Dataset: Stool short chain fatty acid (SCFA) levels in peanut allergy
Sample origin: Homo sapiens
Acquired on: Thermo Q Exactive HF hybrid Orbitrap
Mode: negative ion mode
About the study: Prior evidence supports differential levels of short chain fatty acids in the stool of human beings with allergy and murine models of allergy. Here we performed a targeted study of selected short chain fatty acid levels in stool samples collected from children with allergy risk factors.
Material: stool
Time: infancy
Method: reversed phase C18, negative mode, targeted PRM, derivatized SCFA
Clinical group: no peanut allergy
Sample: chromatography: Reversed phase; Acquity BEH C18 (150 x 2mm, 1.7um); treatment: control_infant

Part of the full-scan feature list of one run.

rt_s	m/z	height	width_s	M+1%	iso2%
616	374.168	3.7e3	2	-	-
616	315.144	4.9e3	4	-	-
616	184.895	4.5e3	24	-	-
616	401.187	3.7e3	2	-	-
617	480.271	8.9e3	3	-	-
617	394.976	6.5e3	2	-	-
617	210.983	3.7e3	10	-	-
617	452.184	7.0e3	3	-	-
617	290.873	3.8e3	2	-	-
617	235.990	1.0e4	9	-	-
617	381.135	8.4e3	4	-	-
617	240.911	3.7e3	16	-	-
617	369.861	3.7e3	9	-	-
618	328.167	1.3e4	7	-	-
618	330.959	8.9e3	3	-	-
618	267.144	7.1e3	15	-	-
618	157.871	5.4e3	2	-	-
618	417.925	4.3e3	6	-	-
618	228.960	4.1e3	5	-	-
618	219.020	3.8e3	2	-	-
618	434.939	6.8e3	2	-	-
618	316.891	6.1e3	3	-	-
618	171.831	6.1e3	8	-	-
618	187.133	5.0e3	14	-	-
618	309.870	4.2e3	5	-	-
618	217.962	1.3e4	3	-	-
618	196.946	1.3e4	12	-	-
618	333.135	1.3e4	14	-	-
618	264.118	6.4e3	3	-	-
618	432.085	5.0e3	2	-	-
618	254.906	4.3e3	22	-	-
618	342.947	4.3e3	6	-	-
618	287.913	4.0e3	16	-	-
618	166.926	4.0e3	6	-	-
618	180.812	4.0e3	8	-	-
618	329.160	3.8e3	17	-	-
618	257.856	3.7e3	2	-	-
618	357.109	3.7e3	3	-	-
619	318.092	1.7e4	3	-	-
619	310.124	4.6e3	2	-	-
619	252.883	4.5e3	29	-	-
619	393.135	4.4e3	7	-	-
619	150.946	4.8e3	5	-	-
619	370.163	4.2e3	2	-	-
619	489.193	4.1e3	1	-	-
619	315.073	6.4e3	3	-	-
619	285.171	6.1e3	3	-	-
619	323.900	4.4e3	23	-	-
619	449.150	4.0e3	2	-	-
619	199.936	3.8e3	2	-	-
620	235.862	9.0e3	3	-	-
620	308.137	4.3e3	5	-	-
620	387.114	4.3e3	49	-	-
620	314.851	4.1e3	40	-	-
620	166.050	1.5e4	12	-	-
620	357.174	1.0e4	19	-	-
620	297.063	4.9e3	7	-	-
620	237.897	4.2e3	17	-	-
620	369.120	1.3e4	3	-	-
620	171.831	4.9e3	3	-	-
620	187.934	4.4e3	29	-	-
621	437.108	9.0e3	3	-	-
621	386.111	7.3e3	3	-	-
621	157.871	5.3e3	3	-	-
621	260.104	8.8e3	3	-	-
621	221.081	5.2e3	7	-	-
621	359.092	4.8e3	2	-	-
621	357.138	1.3e4	10	29	-
621	465.151	1.8e4	3	31	-
621	213.149	1.1e4	4	-	-
621	280.130	1.0e4	3	-	-
621	425.164	1.0e4	3	-	-
621	459.134	7.5e3	2	-	-
621	387.135	5.6e3	3	-	-
621	269.139	4.6e3	4	-	-
621	229.901	4.2e3	11	-	-
621	357.155	4.0e3	3	-	-
622	315.833	4.2e3	16	-	-
622	235.863	7.8e3	2	-	-
622	283.101	4.6e3	10	-	-
622	315.160	5.6e3	3	-	-
622	367.136	4.6e3	10	-	-
622	240.126	4.6e3	13	-	-
623	420.168	1.0e4	3	-	-
623	250.120	5.5e3	3	-	-
623	365.183	6.8e3	3	-	-
623	261.919	5.7e3	6	-	-
623	423.697	5.0e3	2	-	-
623	215.051	1.5e4	5	-	-
623	171.831	6.9e3	3	-	-
623	353.143	4.6e3	7	-	-
623	460.086	4.5e3	13	-	-
623	432.865	3.8e3	18	-	-
624	173.117	1.5e4	5	-	-
624	471.242	5.1e3	2	-	-
624	263.916	4.8e3	2	-	-
624	210.983	3.9e3	9	-	-
624	261.189	6.5e3	3	-	-
624	215.165	5.6e3	4	-	-
624	174.001	4.5e3	27	-	-
624	228.994	4.1e3	14	-	-
625	250.047	5.8e3	3	-	-
625	288.953	4.4e3	4	-	-
625	445.831	3.7e3	2	-	-
625	379.080	8.5e3	3	-	-
625	214.107	5.0e3	13	-	-
625	393.135	4.6e3	5	-	-
625	160.892	4.5e3	10	-	-
626	235.990	9.7e3	8	-	-
626	174.996	5.9e3	8	-	-
626	312.836	4.3e3	6	-	-
626	240.911	4.0e3	7	-	-
626	366.144	1.7e4	41	-	-
626	196.946	1.1e4	12	-	-
626	157.871	4.8e3	5	-	-
626	226.900	4.0e3	4	-	-
626	369.861	4.0e3	5	-	-
626	366.875	4.1e3	7	-	-
626	356.888	4.0e3	5	-	-
627	356.198	5.4e3	12	-	-
627	382.131	4.3e3	19	-	-
627	300.152	8.2e3	22	-	-
627	371.190	6.0e3	3	-	-
627	433.128	1.8e4	39	22	-
627	182.988	4.6e3	18	-	-
627	297.062	6.5e3	11	-	-
627	185.006	4.2e3	27	-	-
628	355.195	2.4e4	11	-	-
628	299.186	7.7e3	8	-	-
628	437.071	4.0e3	9	-	-
628	243.160	2.4e4	3	18	-
628	337.889	3.9e3	30	-	-
628	187.133	3.7e3	6	-	-
628	171.831	6.9e3	4	-	-
629	299.160	1.0e4	12	-	-
629	355.112	9.1e3	28	-	-
629	427.111	5.8e3	19	-	-
629	448.113	4.3e3	3	-	-
629	352.872	4.0e3	5	-	-
629	221.081	8.2e3	5	-	-
629	319.155	7.7e3	3	-	-
629	171.831	6.0e3	3	-	-
629	205.086	4.1e3	5	-	-
629	447.127	1.2e4	2	-	-
629	397.078	5.5e3	30	-	-
630	493.224	4.9e3	2	-	-
630	322.893	4.0e3	13	-	-
630	159.938	4.3e3	4	-	-
630	174.926	3.9e3	14	-	-
630	235.863	7.2e3	2	-	-
630	329.089	7.0e3	3	-	-
630	157.871	5.0e3	4	-	-
631	367.136	3.9e3	7	-	-
631	199.936	3.8e3	6	-	-
631	235.991	9.5e3	5	-	-
631	297.244	6.5e3	5	-	-
631	174.997	6.1e3	5	-	-
631	157.871	6.0e3	3	-	-
631	287.223	4.1e3	2	-	-
631	287.913	3.7e3	4	-	-
632	253.144	4.0e3	4	-	-
632	385.873	3.8e3	7	-	-
632	196.946	1.1e4	16	-	-
632	240.911	4.0e3	3	-	-
632	218.934	3.8e3	2	-	-
632	355.862	3.8e3	13	-	-
632	155.930	3.7e3	6	-	-
632	322.904	4.3e3	16	-	-
632	309.870	3.8e3	5	-	-
633	371.190	6.8e3	4	-	-
633	183.912	4.1e3	12	-	-
633	171.831	5.0e3	2	-	-
633	359.171	4.3e3	3	-	-
633	209.833	4.2e3	18	-	-
633	328.183	3.9e3	17	-	-
633	188.932	3.7e3	11	-	-
633	261.189	5.5e3	3	-	-
633	327.218	4.2e3	8	-	-
633	289.106	1.5e4	3	-	-
633	352.872	4.7e3	4	-	-
633	195.924	4.4e3	15	-	-
634	221.118	8.6e3	4	-	-
634	393.135	6.2e3	9	-	-
634	367.080	5.8e3	2	-	-
634	171.831	5.7e3	1	-	-
634	288.953	4.2e3	11	-	-
634	351.901	4.1e3	9	-	-
634	362.970	3.7e3	2	-	-
634	235.990	9.1e3	4	-	-
634	369.138	7.6e3	4	-	-
634	332.932	3.9e3	4	-	-
634	322.893	3.8e3	7	-	-
634	174.996	5.6e3	4	-	-
635	357.093	6.5e3	4	-	-
635	157.871	5.0e3	3	-	-
635	312.836	4.9e3	8	-	-
635	201.932	4.4e3	27	-	-
636	449.123	6.2e3	3	-	-
636	171.831	5.1e3	1	-	-
636	297.062	4.3e3	3	-	-
636	371.106	4.2e3	3	-	-
636	457.184	2.4e4	3	22	-
636	493.161	4.4e3	2	-	-
636	161.913	4.7e3	2	-	-
636	496.321	3.9e3	3	-	-
637	165.893	3.8e3	18	-	-
637	309.870	4.0e3	5	-	-
637	157.871	5.2e3	3	-	-
638	352.912	3.9e3	12	-	-
638	372.176	1.9e4	4	23	-
638	235.990	9.7e3	6	-	-
638	284.925	4.1e3	5	-	-
638	228.960	4.0e3	4	-	-
638	453.286	9.6e3	2	-	-
638	246.164	5.1e3	7	-	-
638	286.096	4.3e3	2	-	-
638	228.994	4.0e3	6	-	-
638	313.115	4.0e3	2	-	-
638	419.111	3.8e3	2	-	-
638	254.892	3.7e3	9	-	-
638	305.118	1.8e4	3	-	-
638	364.113	6.1e3	3	-	-
638	174.996	6.0e3	6	-	-
638	290.197	5.1e3	7	-	-
638	181.016	4.4e3	12	-	-
638	324.859	3.8e3	5	-	-
639	495.318	1.0e4	13	-	-
639	325.166	5.3e3	7	-	-
639	392.869	3.9e3	8	-	-
639	287.913	3.8e3	7	-	-
639	351.088	1.2e4	4	-	-
639	397.223	6.3e3	3	-	-
639	324.882	5.2e3	20	-	-
639	243.160	1.5e4	4	-	-
639	297.047	1.0e4	3	-	-
639	159.938	4.0e3	7	-	-
639	295.116	3.8e3	4	-	-
640	315.058	9.0e3	3	-	-
640	277.906	4.6e3	9	-	-
640	356.888	4.4e3	6	-	-
640	150.946	3.7e3	23	-	-
640	171.831	6.9e3	5	-	-
640	329.233	5.7e3	3	-	-
640	157.871	5.2e3	5	-	-
640	380.056	5.8e3	2	-	-
640	236.104	5.3e3	11	-	-
640	251.822	4.2e3	3	-	-
640	339.181	4.0e3	3	-	-
641	359.010	2.0e4	3	-	-
641	263.117	8.8e3	3	-	-
641	449.119	8.2e3	4	-	-
641	265.181	4.3e3	4	-	-
641	179.891	4.1e3	29	-	-
641	395.190	3.8e3	3	-	-
641	330.107	4.9e3	3	-	-
641	207.877	3.9e3	2	-	-
641	308.125	1.4e4	3	-	-
641	361.008	1.3e4	3	-	-
641	280.044	9.2e3	3	-	-
641	234.052	8.1e3	3	-	-
641	409.132	4.6e3	2	-	-
642	171.831	4.6e3	3	-	-
642	309.171	2.5e4	4	20	-
642	175.968	4.3e3	24	-	-
642	234.761	4.3e3	9	-	-
642	311.132	1.6e4	14	-	-
642	185.081	3.8e3	9	-	-
643	377.158	4.2e3	3	-	-
643	334.881	3.8e3	3	-	-
643	160.914	3.9e3	28	-	-
643	260.182	3.7e3	3	-	-
643	343.175	4.2e3	18	-	-
643	319.080	3.8e3	4	-	-
643	207.102	1.8e4	4	-	-
643	157.871	6.1e3	4	-	-
644	306.146	7.8e3	3	-	-
644	287.186	4.9e3	2	-	-
644	325.166	4.6e3	2	-	-
644	150.982	4.5e3	26	-	-
644	218.934	3.9e3	3	-	-
644	454.148	4.4e3	3	-	-
644	152.022	3.9e3	2	-	-
644	255.151	2.0e4	3	-	-
644	218.057	5.6e3	3	-	-
645	322.066	8.6e3	3	-	-
645	171.831	6.1e3	7	-	-
645	314.152	6.9e3	12	-	-
645	211.097	1.2e4	6	-	-
645	196.940	4.3e3	12	-	-
645	197.940	4.0e3	13	-	-
645	397.090	5.9e3	2	-	-
645	183.912	4.1e3	9	-	-
645	230.766	4.1e3	27	-	-
646	229.144	1.0e4	5	-	-
646	365.889	4.6e3	4	-	-
646	290.899	3.8e3	3	-	-
646	318.952	3.7e3	3	-	-
646	235.990	8.9e3	3	-	-
646	287.223	3.8e3	3	-	-
646	288.093	4.8e3	3	-	-
646	347.010	6.4e3	3	-	-
646	174.996	5.5e3	3	-	-
646	411.160	5.3e3	3	-	-
647	286.096	1.3e4	3	-	-
647	313.116	1.2e4	3	-	-
647	284.925	3.9e3	8	-	-
647	445.831	3.9e3	23	-	-
647	364.113	1.7e4	3	-	-
647	318.026	1.1e4	3	-	-
647	296.125	5.5e3	3	-	-
647	321.943	4.0e3	11	-	-
647	323.900	3.8e3	10	-	-
647	174.926	3.8e3	5	-	-
647	379.922	3.7e3	4	-	-
648	315.181	4.1e3	3	-	-
648	157.871	6.4e3	5	-	-
648	345.207	4.6e3	2	-	-
648	473.143	4.8e3	4	-	-
648	345.894	3.9e3	9	-	-
649	185.117	6.0e3	10	-	-
649	316.891	4.5e3	2	-	-
649	165.893	4.2e3	7	-	-
649	244.948	4.2e3	14	-	-
649	357.174	1.8e4	5	15	-
649	235.990	9.0e3	3	-	-
649	174.996	6.1e3	3	-	-
650	372.139	3.8e3	2	-	-
650	482.204	8.3e3	3	-	-
650	330.959	5.6e3	3	-	-
650	323.150	3.9e3	3	-	-
650	390.167	1.5e4	3	21	-
650	171.831	8.0e3	5	-	-
651	393.849	3.7e3	8	-	-
651	483.333	1.7e4	2	31	-
651	341.143	4.8e3	10	-	-
651	264.859	4.0e3	6	-	-
651	393.136	4.4e3	5	-	-
651	458.862	3.8e3	15	-	-
652	157.871	5.2e3	4	-	-
652	343.079	1.0e4	3	-	-
652	299.063	4.6e3	3	-	-
652	201.932	3.7e3	5	-	-
652	350.060	1.4e4	3	-	-
653	272.044	7.0e3	3	-	-
653	454.850	4.4e3	16	-	-
653	332.847	4.0e3	8	-	-
653	307.080	1.0e4	4	-	-
653	171.831	6.4e3	4	-	-
653	174.996	5.4e3	7	-	-
653	159.102	4.2e3	11	-	-
653	235.990	8.7e3	4	-	-
653	285.207	8.0e3	4	-	-
653	449.150	5.9e3	3	-	-
654	187.133	1.4e4	4	-	-
654	351.124	1.3e4	3	26	-
654	356.229	1.0e4	3	-	-
654	183.912	5.2e3	2	-	-
654	314.111	4.5e3	2	-	-
654	464.276	2.5e4	4	25	-
654	278.134	2.0e4	3	14	-
654	305.118	8.6e3	3	-	-
654	248.080	4.2e3	2	-	-
654	324.139	1.9e4	3	-	-
655	392.127	9.7e3	3	-	-
655	341.129	6.3e3	3	-	-
655	271.192	6.8e3	3	-	-
655	160.892	4.6e3	12	-	-
655	184.897	3.9e3	2	-	-
655	481.042	6.2e3	2	-	-
655	157.871	4.5e3	3	-	-
655	239.129	3.8e3	4	-	-
656	482.205	9.6e3	3	-	-
656	157.871	5.3e3	2	-	-
656	171.831	6.5e3	4	-	-
656	235.990	9.3e3	3	-	-
656	325.288	4.0e3	2	-	-
657	413.158	1.7e4	3	-	-
657	265.142	2.1e4	3	14	-
657	295.882	3.7e3	14	-	-
657	235.097	5.8e3	3	-	-
657	481.145	4.8e3	2	-	-
658	333.130	4.4e3	3	-	-
658	385.169	4.1e3	3	-	-
658	277.906	4.4e3	13	-	-
